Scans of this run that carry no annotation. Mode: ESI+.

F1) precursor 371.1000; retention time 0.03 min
91.0573 <16%>
268.9780 <8%>
285.0092 <100%>
299.0613 <5%>
355.0695 <40%>

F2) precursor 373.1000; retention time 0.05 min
91.0573 <21%>
93.0543 <5%>
268.9806 <5%>
270.9743 <9%>
283.0493 <4%>
285.0088 <28%>
286.0088 <18%>
287.0060 <100%>
301.0588 <9%>
357.0671 <13%>

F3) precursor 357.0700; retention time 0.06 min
91.0573 <23%>
268.9959 <5%>
270.9749 <7%>
285.0092 <35%>
286.0094 <38%>
287.0063 <100%>
357.0668 <90%>

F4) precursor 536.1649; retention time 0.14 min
149.0446 <41%>
167.0550 <15%>
221.0841 <9%>
223.0630 <9%>
239.0947 <5%>
281.0506 <60%>
299.0611 <100%>
341.0172 <7%>
344.9757 <24%>
359.0277 <15%>
415.0356 <31%>

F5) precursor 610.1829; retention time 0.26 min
149.0445 <12%>
167.0551 <5%>
221.0840 <24%>
239.0944 <13%>
281.0507 <12%>
285.0090 <36%>
299.0612 <20%>
344.9762 <6%>
355.0692 <100%>
400.9838 <8%>
415.0359 <8%>
418.9945 <7%>

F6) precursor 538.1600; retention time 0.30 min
149.0446 <69%>
150.0434 <6%>
151.0415 <19%>
167.0550 <23%>
169.0517 <6%>
221.0836 <8%>
223.0643 <8%>
225.0570 <6%>
281.0506 <48%>
282.0513 <22%>
283.0478 <54%>
299.0611 <81%>
300.0620 <40%>
301.0583 <100%>
341.0173 <5%>
343.0170 <7%>
344.9755 <14%>
345.9757 <8%>
346.9734 <32%>
359.0267 <9%>
360.0279 <6%>
361.0255 <21%>
415.0338 <7%>
416.0375 <12%>
417.0338 <54%>
460.9504 <8%>
521.9178 <15%>
522.9141 <9%>

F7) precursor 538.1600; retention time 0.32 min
280.9628 <9%>
281.9819 <6%>
283.0078 <10%>
505.0667 <40%>
519.4271 <7%>
520.4293 <18%>
521.1283 <100%>

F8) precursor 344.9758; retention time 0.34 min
233.1343 <8%>
283.2399 <5%>
288.0750 <4%>
301.1170 <4%>
309.1645 <4%>
317.1225 <4%>
326.1903 <13%>
327.1323 <100%>
328.0872 <11%>
328.9778 <13%>

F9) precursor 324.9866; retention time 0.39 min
210.9776 <8%>
221.0330 <5%>
241.1623 <5%>
244.9428 <4%>
249.0677 <4%>
255.2161 <7%>
263.0942 <9%>
265.1556 <16%>
269.1339 <11%>
279.3138 <5%>
281.1489 <12%>
283.2823 <4%>
284.0780 <6%>
288.9306 <10%>
290.0915 <7%>
297.1185 <10%>
306.1545 <14%>
307.1489 <100%>
308.2305 <16%>

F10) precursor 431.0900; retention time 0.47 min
98.9841 <100%>
149.0446 <9%>
208.9526 <26%>
210.9498 <12%>
311.2933 <5%>
343.0153 <11%>
359.0280 <6%>
360.0282 <9%>
361.0257 <24%>
412.1039 <5%>
413.0757 <77%>

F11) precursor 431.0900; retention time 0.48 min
208.9212 <5%>
318.8826 <23%>
320.9042 <44%>
341.0335 <5%>
342.0539 <5%>
343.0375 <25%>
385.2627 <6%>
387.2042 <9%>
395.2456 <11%>
412.2419 <14%>
413.1804 <100%>
414.1623 <23%>
422.3866 <11%>

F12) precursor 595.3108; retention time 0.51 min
407.2034 <4%>
423.2476 <4%>
437.2403 <5%>
449.2487 <4%>
496.4961 <4%>
502.1030 <11%>
533.2903 <8%>
535.2768 <9%>
549.2569 <8%>
551.3137 <14%>
552.4162 <6%>
559.3358 <13%>
560.3056 <9%>
567.2402 <7%>
573.2330 <7%>
576.4451 <8%>
577.3222 <100%>
578.1851 <55%>
579.1953 <4%>
585.5397 <8%>
586.5309 <44%>
587.4181 <5%>

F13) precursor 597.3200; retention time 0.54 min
409.1180 <5%>
437.4052 <5%>
535.2717 <5%>
537.2849 <8%>
553.2746 <12%>
554.3978 <4%>
561.3559 <10%>
562.2980 <8%>
569.4076 <4%>
579.2870 <100%>
580.2575 <23%>
581.1823 <5%>
585.8448 <24%>
588.1494 <16%>
589.0042 <10%>

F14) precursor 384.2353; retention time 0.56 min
322.2001 <4%>
324.0842 <7%>
338.2179 <6%>
339.1631 <6%>
340.1276 <11%>
342.1088 <5%>
348.2325 <9%>
349.1662 <12%>
355.9398 <11%>
361.8875 <5%>
365.2664 <14%>
366.1843 <100%>
367.1772 <52%>
375.3169 <10%>

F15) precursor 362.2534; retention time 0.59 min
243.1530 <6%>
300.1057 <5%>
302.0949 <4%>
307.1357 <4%>
308.1844 <4%>
318.1517 <6%>
319.1559 <5%>
326.2310 <47%>
327.0947 <13%>
334.1630 <6%>
344.1652 <100%>
345.1042 <30%>
352.9782 <7%>

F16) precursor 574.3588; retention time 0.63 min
363.1819 <5%>
367.2243 <6%>
369.2087 <8%>
383.2704 <7%>
384.2860 <6%>
385.2790 <15%>
399.1350 <18%>
411.2496 <10%>
425.3131 <6%>
469.3485 <5%>
481.4280 <8%>
498.0879 <5%>
500.3596 <5%>
511.2983 <6%>
514.1491 <9%>
515.2572 <5%>
521.4188 <9%>
530.2750 <15%>
538.4763 <17%>
539.3644 <70%>
552.0717 <12%>
556.3143 <99%>
557.2916 <100%>
561.2493 <9%>
564.7198 <11%>
565.5713 <67%>
568.3026 <7%>
574.3505 <17%>

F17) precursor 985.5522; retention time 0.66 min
478.2219 <8%>
595.3363 <5%>
628.5215 <9%>
643.4978 <7%>
652.3132 <6%>
664.6602 <7%>
685.3020 <24%>
703.4285 <6%>
711.6542 <8%>
729.3386 <9%>
742.4532 <8%>
751.4970 <8%>
757.7569 <5%>
846.3907 <30%>
867.7484 <12%>
941.2654 <15%>
941.9355 <11%>
943.2817 <6%>
949.6780 <6%>
952.9793 <9%>
963.5413 <9%>
965.8990 <22%>
967.4849 <56%>
968.6625 <17%>
970.0839 <100%>
973.6973 <40%>
980.3610 <22%>
983.2192 <36%>

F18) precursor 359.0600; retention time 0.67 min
91.0574 <38%>
92.0571 <6%>
92.0602 <5%>
93.0541 <18%>
108.0443 <20%>
136.0391 <10%>
210.0547 <6%>
226.2153 <5%>
238.0495 <62%>
269.9961 <4%>
270.9748 <9%>
271.9741 <6%>
272.9722 <8%>
286.0097 <18%>
287.0064 <87%>
288.0064 <67%>
289.0035 <100%>
359.0626 <13%>

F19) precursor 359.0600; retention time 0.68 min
207.1800 <5%>
213.1215 <6%>
224.0357 <7%>
227.1312 <5%>
231.1360 <5%>
237.9847 <16%>
245.1514 <6%>
247.1010 <5%>
261.2437 <4%>
268.9241 <15%>
270.0235 <13%>
270.9525 <21%>
287.0693 <4%>
289.1250 <4%>
297.2671 <7%>
298.3702 <6%>
299.1629 <8%>
313.1829 <8%>
315.2111 <12%>
316.3218 <5%>
323.2946 <7%>
327.1198 <6%>
331.3886 <6%>
340.2570 <9%>
341.1974 <100%>
342.2072 <17%>
343.1164 <5%>
349.8221 <5%>

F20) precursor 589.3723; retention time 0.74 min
400.2028 <10%>
425.1842 <8%>
442.2262 <6%>
491.3798 <24%>
499.4442 <6%>
507.3699 <10%>
509.1050 <9%>
529.3961 <24%>
536.0164 <5%>
544.3108 <6%>
545.4466 <13%>
546.5397 <9%>
550.9309 <6%>
553.4423 <11%>
554.3727 <20%>
559.4072 <5%>
560.6497 <6%>
562.5366 <7%>
566.8538 <6%>
571.2997 <98%>
572.3844 <100%>
575.1265 <7%>
577.0771 <8%>
578.1599 <7%>
578.9089 <6%>
580.2686 <36%>
581.2482 <5%>
584.6312 <6%>

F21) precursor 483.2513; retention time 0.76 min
171.0125 <6%>
199.0237 <7%>
213.1754 <4%>
227.1107 <25%>
415.1888 <100%>
421.2827 <5%>
423.2740 <8%>
439.2453 <6%>
441.3351 <6%>
447.1024 <10%>
448.1614 <4%>
455.2435 <6%>
461.1536 <5%>
465.1476 <73%>
466.1707 <32%>
474.2020 <16%>
474.9360 <4%>

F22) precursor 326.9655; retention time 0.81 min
95.0855 <7%>
98.9842 <100%>
109.1013 <5%>
174.9921 <22%>
233.0365 <5%>
285.0090 <5%>
308.0595 <4%>

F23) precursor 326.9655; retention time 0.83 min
133.0823 <6%>
174.9060 <10%>
177.1613 <5%>
250.9485 <100%>
251.9346 <4%>
253.2342 <8%>
267.2633 <9%>
297.0823 <4%>
308.2107 <12%>
309.1692 <27%>

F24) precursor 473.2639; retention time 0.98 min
223.1494 <6%>
267.3029 <7%>
315.1947 <10%>
318.1280 <5%>
322.1450 <7%>
341.2573 <9%>
369.1439 <8%>
401.3768 <6%>
409.3195 <6%>
411.1456 <8%>
412.9928 <53%>
414.3158 <7%>
415.2899 <6%>
416.3376 <34%>
417.2837 <16%>
429.2266 <39%>
431.1134 <31%>
432.2036 <10%>
437.0816 <22%>
438.0479 <6%>
442.8125 <5%>
445.1237 <7%>
450.9244 <18%>
455.2255 <100%>
456.1664 <50%>
458.7341 <13%>
464.0632 <25%>
464.9242 <26%>

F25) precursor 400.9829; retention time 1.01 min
199.0650 <7%>
200.0397 <6%>
201.1704 <20%>
227.1158 <9%>
245.1868 <6%>
281.3297 <6%>
283.2946 <18%>
284.2204 <7%>
297.2808 <11%>
299.1763 <22%>
300.1354 <55%>
301.1868 <24%>
311.2335 <9%>
327.0745 <8%>
329.0750 <15%>
330.9446 <7%>
341.3076 <7%>
345.0943 <6%>
355.2589 <11%>
357.2760 <11%>
365.1662 <11%>
370.1269 <6%>
382.3443 <30%>
383.2260 <100%>
384.2454 <24%>
385.9608 <24%>
391.8952 <9%>
392.7779 <16%>

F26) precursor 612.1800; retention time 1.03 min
220.9789 <5%>
281.1145 <7%>
283.0801 <8%>
355.0275 <60%>
356.0167 <31%>
357.0343 <100%>
373.0777 <6%>
579.1783 <8%>
593.3707 <4%>
594.2889 <23%>
595.2016 <26%>
600.0625 <6%>
600.9338 <43%>
603.1176 <4%>

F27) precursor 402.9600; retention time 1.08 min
143.0463 <4%>
270.2784 <11%>
273.1993 <5%>
283.2191 <58%>
284.2125 <18%>
301.0675 <5%>
321.2353 <5%>
325.9454 <7%>
328.3277 <5%>
329.2649 <8%>
341.0857 <5%>
342.9958 <5%>
347.2302 <10%>
357.1815 <5%>
359.2988 <14%>
361.2817 <5%>
366.3892 <6%>
367.3294 <11%>
374.0859 <4%>
375.1476 <7%>
384.2119 <38%>
385.1686 <100%>
386.1310 <46%>
387.1006 <12%>
387.9561 <46%>
389.6537 <5%>
394.1572 <17%>

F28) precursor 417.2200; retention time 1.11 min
118.9947 <78%>
119.9991 <66%>
121.0456 <21%>
126.9797 <6%>
129.0101 <4%>
132.9403 <5%>
134.1221 <6%>
261.1158 <9%>
277.0665 <5%>
280.3348 <6%>
281.0739 <5%>
295.1335 <7%>
296.1046 <10%>
297.1406 <34%>
298.1858 <5%>
329.0135 <11%>
357.2209 <7%>
361.1183 <7%>
373.1903 <9%>
375.2051 <5%>
381.2460 <11%>
389.1135 <6%>
399.2380 <100%>
400.1783 <35%>
400.9715 <27%>
407.6748 <8%>
408.4807 <15%>
417.2202 <9%>

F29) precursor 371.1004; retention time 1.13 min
91.0574 <15%>
268.9787 <7%>
285.0090 <100%>
299.0605 <4%>
355.0692 <40%>

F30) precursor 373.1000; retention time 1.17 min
91.0573 <19%>
93.0544 <4%>
268.9929 <6%>
270.9753 <6%>
283.0475 <4%>
285.0095 <25%>
286.0095 <14%>
287.0062 <100%>
357.0667 <58%>

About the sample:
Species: Homo sapiens
Acquired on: LTQ Orbitrap Velos
Preparation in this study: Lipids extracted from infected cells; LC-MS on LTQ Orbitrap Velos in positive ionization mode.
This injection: strain: 2B4; dose: MOI 5; material: cells; method: lipidomics, positive ionization, LTQ Orbitrap Velos; time: 60 h post-infection; treatment: icSARS-CoV delta ORF6 mutant infection
Data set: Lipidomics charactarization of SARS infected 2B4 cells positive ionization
